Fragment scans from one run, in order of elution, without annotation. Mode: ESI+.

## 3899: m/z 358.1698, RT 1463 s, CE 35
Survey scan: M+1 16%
295.0374:100 340.7372:73 258.7557:35 294.2686:15 196.1778:12 114.9529:6 339.7306:6 257.7254:5 150.1273:4 338.9581:3 296.2776:3 312.0811:3 314.2152:2

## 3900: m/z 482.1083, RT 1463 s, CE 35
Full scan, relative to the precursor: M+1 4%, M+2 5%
352.1334:100 353.1358:17 463.2054:7

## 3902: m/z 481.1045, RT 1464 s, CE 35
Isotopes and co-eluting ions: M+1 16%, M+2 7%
352.1425:100 463.2025:6 335.0758:2

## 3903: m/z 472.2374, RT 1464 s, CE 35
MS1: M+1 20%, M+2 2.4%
264.0536:100 294.9508:38 339.7482:12 174.1325:11 259.1584:9 426.2545:7 340.7820:6 453.7906:5 222.9739:2

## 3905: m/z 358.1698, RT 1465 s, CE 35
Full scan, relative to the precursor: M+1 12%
294.9342:100 258.9261:29 339.7386:16 293.9130:14 258.2699:8 196.1243:8 114.8863:7 178.2022:6 209.0812:5 312.1852:4 179.0656:3 150.1019:2

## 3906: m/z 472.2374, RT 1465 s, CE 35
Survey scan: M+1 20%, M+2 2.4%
264.1049:100 265.1380:47 454.5177:41 455.3821:19 245.0209:19 339.6789:18 294.9231:16 133.1282:16 458.1052:12 411.2565:10 322.3864:10 344.3469:10 296.0244:9 427.0667:8

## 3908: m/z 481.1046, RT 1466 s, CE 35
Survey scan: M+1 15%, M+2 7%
352.0984:100 463.2188:7

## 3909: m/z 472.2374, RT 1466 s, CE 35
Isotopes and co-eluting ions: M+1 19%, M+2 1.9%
264.0345:100 294.9045:30 258.9336:23 174.0655:15 339.7828:13 426.2123:8 454.2719:5 340.8850:5 208.9219:4 257.9514:4 428.0932:3 425.1799:3 222.7757:3 276.9447:3

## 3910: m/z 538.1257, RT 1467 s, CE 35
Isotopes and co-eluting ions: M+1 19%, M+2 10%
334.1050:100 409.2055:70 306.1318:12 520.2479:12 231.0967:6 317.1600:5

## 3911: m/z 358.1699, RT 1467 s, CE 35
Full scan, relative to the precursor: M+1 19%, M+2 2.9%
294.8978:100 258.8984:36 341.0795:22 209.0973:9 195.9930:8 258.0905:7 114.9376:7 178.1362:7 339.7349:7 148.0602:5 150.0542:4 312.3516:4 293.7087:4 160.1168:4

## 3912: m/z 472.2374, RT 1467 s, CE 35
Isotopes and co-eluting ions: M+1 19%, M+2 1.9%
264.0915:100 294.9863:43 265.0922:19 174.2070:15 455.2115:11 295.9282:11 258.7999:10 454.2466:7 463.4242:7 394.0401:7 341.3380:5 450.1156:5 208.8186:5 427.0288:4

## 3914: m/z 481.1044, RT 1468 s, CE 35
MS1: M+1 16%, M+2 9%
352.1049:100 463.2269:7 335.0552:2

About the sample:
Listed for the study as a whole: Petroselinum crispum, blank sample
Mass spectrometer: LTQ-FT (Thermo Fisher Scientific)
Sample: tissue: root; organism: Petroselinum crispum; treatment: cultivation shelf grown; cultivar: Paramount
Title: LC-MS analysis of parsley
Repository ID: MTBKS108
